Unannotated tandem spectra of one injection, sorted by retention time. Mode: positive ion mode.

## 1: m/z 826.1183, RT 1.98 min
622.0294 100
188.0711 28
205.0972 18
623.0311 12
189.0733 4
159.0881 2
146.0600 2
540.0157 2

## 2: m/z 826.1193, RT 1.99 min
622.0281 100
188.0709 40
623.0342 17
205.0963 12
189.0730 4
159.0893 2
540.0073 2

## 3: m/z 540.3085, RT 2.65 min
215.1391 100
200.1389 71
86.0962 25
216.1421 15
308.1956 14
537.3032 13
409.2420 11
228.1340 11
155.1175 11
141.1015 11

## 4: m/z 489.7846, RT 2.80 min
229.1544 100
326.2070 54
340.1621 47
173.1286 42
226.1193 32
453.2484 17
341.1626 11
454.2513 11
425.2488 10
86.0952 10

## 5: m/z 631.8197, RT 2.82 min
230.1135 100
337.2234 16
365.2169 12
609.3391 11
371.1583 11
231.1138 9
399.1994 8
261.1226 8
343.1661 7
585.2635 7

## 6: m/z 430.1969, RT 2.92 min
380.6639 100
310.1591 45
381.1641 38
430.1985 36
84.0456 15
310.6644 14
120.0793 13
261.1324 13
316.1427 11
330.1419 10

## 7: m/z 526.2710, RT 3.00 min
229.1542 100
341.1508 36
155.0818 27
343.1642 27
399.2018 27
245.1293 25
313.1555 22
217.1329 18
383.2267 16
389.1718 14

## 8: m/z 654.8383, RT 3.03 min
297.1797 100
475.2435 90
279.1703 74
249.1589 61
474.7444 57
86.0948 49
102.0563 37
613.3215 36
277.1556 33
307.1656 31

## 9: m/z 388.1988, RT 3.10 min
171.1490 100
368.6699 64
369.1689 55
311.1422 42
297.1418 36
361.6626 32
384.6664 29
320.1400 28
318.1149 25
359.6642 24

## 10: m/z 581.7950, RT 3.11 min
581.7919 100
532.2587 73
532.7616 46
433.1913 36
483.2267 22
482.7271 21
533.2612 21
467.7347 19
199.1447 15
509.2617 15

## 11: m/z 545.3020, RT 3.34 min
229.1550 100
173.1276 59
201.1181 45
136.0742 45
383.2289 36
286.1724 34
300.1923 23
155.0827 22
384.2263 17
485.2345 15

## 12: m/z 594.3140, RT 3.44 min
245.1137 100
342.1807 53
583.3262 52
584.3221 36
120.0802 19
486.2708 14
455.2682 12
101.0738 11
246.1199 10
472.2990 10

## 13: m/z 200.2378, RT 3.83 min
200.2357 100
114.1310 20
116.1423 16
170.9609 14
114.9655 14
115.9593 13
88.9295 12
149.1058 12
98.0569 12
109.0729 12

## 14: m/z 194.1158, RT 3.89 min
135.0449 100
107.0463 27
84.9607 12
79.0545 11
137.9889 9
164.9899 8
175.1080 7
154.9419 7
166.9083 6
194.1156 6

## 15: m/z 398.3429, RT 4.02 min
398.3417 100
98.1005 13
133.9683 9
269.8780 8
214.9535 7
372.8391 7
339.0894 7
302.9352 7
212.9144 6
312.9122 6

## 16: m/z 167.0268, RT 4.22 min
84.9590 100
103.0548 20
85.9630 19
120.0791 14
108.0467 10
112.9937 10
131.0019 10
107.0533 10
97.9878 9
102.9706 9

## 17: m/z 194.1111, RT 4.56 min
135.0442 100
107.0486 72
98.0611 15
136.0423 9
192.1104 9
84.9578 7
149.0114 6
175.1485 6
154.9646 6

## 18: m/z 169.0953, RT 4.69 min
84.9601 100
131.0069 16
104.0627 14
140.8873 11
86.9633 10
146.9957 10
98.9712 9
103.0561 9
105.9483 9
139.0343 8

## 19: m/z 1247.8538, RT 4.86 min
431.2771 100
839.5651 54
840.5687 26
432.2805 25
841.5717 8
449.2870 7
373.2734 6
433.2845 4
855.5307 4
355.2628 3

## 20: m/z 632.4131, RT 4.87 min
355.2635 100
465.2520 29
356.2663 25
373.2745 20
447.2424 16
431.2785 12
466.2574 6
483.2645 6
374.2784 5
337.2505 4

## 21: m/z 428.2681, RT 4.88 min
355.2632 100
356.2666 28
245.1538 6
337.2553 6
373.2730 5
411.2186 4
147.1164 4
357.2715 4
247.1677 4
213.1628 3

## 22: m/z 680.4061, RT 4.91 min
355.2626 100
373.2744 35
356.2707 27
465.2502 19
374.2773 17
632.9152 14
419.7638 10
651.3840 10
428.2650 8
448.2445 8

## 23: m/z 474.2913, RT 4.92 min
355.2620 100
465.2513 83
431.2771 81
447.2382 43
356.2690 24
432.2858 22
448.2438 16
466.2523 13
435.2368 10
467.2585 9

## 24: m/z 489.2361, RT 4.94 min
465.2539 100
447.2409 47
431.2800 45
466.2578 21
429.2256 21
453.2550 21
80.9484 16
456.2449 16
433.2441 12
448.2500 12

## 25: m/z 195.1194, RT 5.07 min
135.0426 100
107.0494 53
108.0477 14
161.0852 6
160.0315 6
118.0057 6
98.0601 5
154.0698 5
124.1102 4
134.0656 3

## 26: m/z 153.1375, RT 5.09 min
153.1365 100
80.0509 22
79.0532 10
118.0517 9
145.0016 9
118.9232 8
83.0585 5

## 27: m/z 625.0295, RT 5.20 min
622.0299 100
623.0303 18
540.0056 17
477.9894 9
475.9970 5
558.0191 4
455.9900 3
415.9710 3
541.0088 3
393.9743 3

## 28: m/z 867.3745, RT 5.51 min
453.1651 100
454.1744 27
455.1637 14
265.0858 8
354.8564 8
644.8554 7
709.0938 7
574.7929 7
454.7929 7
630.3534 7

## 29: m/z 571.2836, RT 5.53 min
437.1959 100
438.1986 26
248.0386 15
390.9962 15
227.0334 13
496.9768 13
122.0575 13
393.2137 12
264.9681 12
179.0667 12

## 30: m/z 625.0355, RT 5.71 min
622.0297 100
623.0306 16
540.0024 14
558.0162 5
477.9832 5
393.9699 4
475.9903 2

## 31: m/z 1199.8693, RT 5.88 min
415.2821 100
416.2857 26
807.5743 20
433.2925 17
808.5776 10
434.2957 4
417.2896 4
809.5818 3

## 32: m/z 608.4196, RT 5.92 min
357.2796 100
358.2832 29
449.2594 23
467.2660 15
431.2456 11
450.2599 7
339.2682 5
403.2675 5
412.2728 4
359.2848 4

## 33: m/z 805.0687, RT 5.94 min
415.2820 100
416.2855 22
433.2926 18
357.2781 4
434.2969 4
608.4194 3
608.9218 3
417.2888 2

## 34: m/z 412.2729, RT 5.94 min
357.2799 100
358.2822 18
395.2287 11
147.1181 10
247.1689 9
175.1479 9
243.2111 6
276.2021 6
215.1829 6
195.1372 6

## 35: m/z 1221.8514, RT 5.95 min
829.5563 100
437.2636 82
830.5599 56
825.5492 24
831.5635 19
824.5499 18
438.2675 15
826.5525 11
823.5370 6
827.5360 6

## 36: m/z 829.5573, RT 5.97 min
437.2632 100
438.2684 31
437.1978 19
829.5560 10
438.2056 6
357.2762 6
627.3865 6
415.2775 6
455.2748 5
758.5227 4

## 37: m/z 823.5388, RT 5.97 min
823.5403 100
437.2640 29
431.2467 19
449.2642 13
628.3875 12
627.3741 11
627.9129 10
467.2642 9
432.2695 9
436.2727 7

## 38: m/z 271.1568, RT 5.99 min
186.2234 100
81.0685 72
182.1104 66
150.1340 51
269.1036 50
187.9517 49
109.0992 47
203.0237 47
187.2257 45
223.1406 45

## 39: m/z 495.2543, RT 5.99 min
437.2617 100
438.2594 20
449.2596 18
417.1786 17
431.2491 15
452.2243 12
438.2152 11
466.2574 11
251.0667 11
433.2316 11

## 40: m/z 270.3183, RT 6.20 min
270.3145 100
186.2208 52
102.1273 10
168.1368 9
107.0624 8
97.0981 8
212.1200 8
226.1600 7
251.0970 6
194.9047 4

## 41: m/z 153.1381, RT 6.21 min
153.1370 100
96.0810 14
125.1099 11
125.0876 8
103.0581 7
108.0798 7
116.9291 5

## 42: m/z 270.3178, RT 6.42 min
186.2213 100
268.1476 26
82.9810 22
210.0869 19
184.8914 18
148.0835 17
215.0689 16
254.2524 14
79.0567 11

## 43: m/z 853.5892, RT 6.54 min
853.5887 100
310.9242 22
404.9178 14
352.8315 13
90.9787 13
614.8270 12
218.9130 12
200.9460 11
378.9126 11
390.8825 11

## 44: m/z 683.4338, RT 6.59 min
683.4381 100
243.1408 7
681.5994 7
378.8212 7
567.3059 7
666.8270 7
356.2716 6
158.9666 6
240.9631 6
345.2307 6

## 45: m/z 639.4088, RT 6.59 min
639.4101 100
158.9671 18
231.1019 11
514.8085 10
200.1079 9
271.1513 8
303.0837 8
377.2446 8
437.2621 7
468.4182 7

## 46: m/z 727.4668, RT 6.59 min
727.4614 100
211.0416 9
320.0272 8
352.9135 7
679.7761 7
217.1583 7
302.9100 7
664.9333 6
502.9124 6
524.8205 6

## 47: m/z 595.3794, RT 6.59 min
595.3774 100
252.8808 14
120.9863 11
320.8642 11
226.9541 10
378.2706 8
331.1723 7
249.1085 6
261.1148 6
230.1122 6

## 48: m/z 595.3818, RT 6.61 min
595.3799 100
252.8734 11
478.2072 8
226.9545 7
169.1949 5
347.7560 5
557.8893 5
263.1462 5
173.0053 5
234.0295 5

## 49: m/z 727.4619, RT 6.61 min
727.4602 100
252.8728 18
226.9496 17
158.9704 15
307.1177 13
247.1053 13
280.9063 13
388.8574 13
196.9890 12
448.8214 11

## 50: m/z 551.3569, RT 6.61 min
551.3560 100
112.0470 7
351.2566 5
549.2376 5
411.0993 5
140.0629 4
335.2158 4
364.1992 4
194.9334 4
505.1579 4

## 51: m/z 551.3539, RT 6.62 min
551.3524 100
128.9519 9
427.2222 8
549.5255 7
173.0608 6
158.0828 6
182.8970 6
345.2246 6
186.0857 5
423.2242 5

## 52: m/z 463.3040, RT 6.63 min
463.3052 100
392.2898 16
272.0519 12
338.1541 12
90.9797 11
262.9234 11
158.9689 10
200.9546 10
284.9454 9
187.1513 8

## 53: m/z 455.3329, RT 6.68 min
455.3326 100
184.8915 18
385.1437 6
396.1456 6
117.0915 6
126.0291 5
385.1775 5
416.2728 5
184.1094 4
212.2363 4

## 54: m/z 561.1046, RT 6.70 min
561.1129 100
158.9596 80
437.2769 76
101.0671 67
500.1273 67
559.3810 56
184.8845 52
404.7563 52
305.2602 51
298.2416 47

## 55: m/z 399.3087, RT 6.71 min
399.3078 100
379.3336 10
169.0571 10
205.1917 8
397.2176 8
165.1653 7
220.2160 6
262.8705 6

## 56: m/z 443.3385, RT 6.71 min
443.3326 100
128.9561 29
327.1212 14
182.8879 10
261.0294 10
312.2994 10
311.1512 9
383.2403 7
427.2691 7
184.8904 6

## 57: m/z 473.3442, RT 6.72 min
473.3460 100
200.9534 37
471.3280 10
267.1097 8
255.0183 8
158.9638 8
132.9649 7
303.0952 7
198.9579 6
161.0683 6

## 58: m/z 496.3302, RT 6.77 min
158.9615 100
226.9511 77
90.9776 47
496.3267 36
230.2441 24
83.0608 18
212.2417 15
494.5605 14
283.2543 12
361.1938 11

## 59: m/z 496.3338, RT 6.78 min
226.9513 100
158.9633 62
496.3290 51
90.9758 48
83.0592 19
379.1957 17
379.2413 11
206.0961 10
181.0862 10
458.9915 10

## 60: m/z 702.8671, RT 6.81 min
226.9517 100
158.9639 23
362.9250 19
294.8651 11
304.8182 10
687.3636 10
97.1025 9
227.9487 9
350.3426 9
274.1070 9

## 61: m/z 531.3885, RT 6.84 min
531.3862 100
200.9513 14
283.2607 11
158.9585 11
121.1052 8
371.8030 6
237.0803 5
144.9290 5
359.1843 5
284.2727 5

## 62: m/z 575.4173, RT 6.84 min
575.4164 100
300.8544 10
437.1901 10
233.0758 8
515.1845 8
128.9523 8
225.1075 8
415.2411 7
306.9109 7
252.1069 7

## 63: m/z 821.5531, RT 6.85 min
821.5547 100
226.9507 21
310.9295 9
200.9525 8
184.0713 7
158.9664 7
531.0054 7
281.0055 7
206.8915 6
252.8770 6

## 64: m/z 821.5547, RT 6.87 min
821.5579 100
226.9486 18
200.9531 16
223.0940 13
310.9180 12
431.2845 12
554.9661 11
310.9413 11
218.9186 10
427.0590 10

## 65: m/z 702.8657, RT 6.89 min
226.9517 100
158.9639 25
294.9399 22
362.9215 18
90.9763 16
430.9126 15
242.9409 7
227.9521 7
237.0356 6
619.3470 6

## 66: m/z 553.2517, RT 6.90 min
553.2593 100
550.6293 75
551.6379 39
184.8917 11
551.2539 10
438.0809 7
419.1796 7
280.0148 7
80.9487 6
265.2124 6

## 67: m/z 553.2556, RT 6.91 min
553.2567 100
550.6307 45
551.6301 15
419.1823 8
298.3445 6
184.8880 5
385.2862 4
156.9490 3
123.1185 3
263.1358 3

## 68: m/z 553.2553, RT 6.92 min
553.2557 100
550.6313 61
551.6336 30
437.2700 14
158.9669 12
550.5296 8
419.1937 7
551.3680 6
90.9745 6
143.0900 6

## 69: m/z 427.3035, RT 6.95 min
427.3060 100
90.9754 50
158.9634 41
425.2906 29
315.1195 16
226.9503 15
184.8895 12
189.0159 11
242.8523 11
215.0860 9

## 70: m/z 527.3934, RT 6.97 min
527.3912 100
252.8771 22
457.3326 19
158.9641 16
216.9210 9
200.9588 8
161.1370 8
296.9332 8
254.9805 8
90.9769 7

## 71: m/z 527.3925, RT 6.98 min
527.3920 100
158.9640 10
252.8740 7
184.8882 7
525.2983 5
320.8607 4
120.9778 3
253.8764 3
525.3481 3
127.0874 3

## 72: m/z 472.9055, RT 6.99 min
200.9512 100
471.3273 47
90.9758 17
135.0026 15
124.0896 11
132.9809 10
386.1989 10
187.1534 10
218.0029 9
201.9482 8

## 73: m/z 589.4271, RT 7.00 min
589.4260 100
320.8615 24
587.3896 16
587.5504 14
252.8831 12
252.9607 10
216.9243 10
147.1193 9
375.2441 9
221.1084 9

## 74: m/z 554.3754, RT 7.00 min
554.3722 100
551.6302 55
226.9476 24
158.9624 20
216.9192 16
552.6377 10
551.3596 9
90.9762 9
311.3033 9
490.3215 8

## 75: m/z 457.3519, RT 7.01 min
457.3484 100
184.8869 20
455.2694 9
455.3315 8
409.2923 5
97.0981 5
245.0788 5
439.2077 4
120.0797 4
353.1570 4

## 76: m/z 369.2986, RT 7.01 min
369.2989 100
184.8885 32
339.1980 17
227.8823 14
86.1003 12
303.2329 11
159.1161 11
231.0986 9
194.9592 8
164.9144 8

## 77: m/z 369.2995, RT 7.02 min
369.3006 100
184.8889 67
231.1029 14
243.0081 12
194.1524 11
367.3962 10
128.9529 9
250.0003 8
229.1020 8
367.1870 8

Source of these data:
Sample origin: Fusobacterium nucleatum
Acquired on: maXis
Time: 72 h anaerobic incubation
Material: bacterial culture
Method: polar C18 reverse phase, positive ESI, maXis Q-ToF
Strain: Fusobacterium nucleatum CTI_06
Medium: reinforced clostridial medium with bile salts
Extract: methanol
Dataset: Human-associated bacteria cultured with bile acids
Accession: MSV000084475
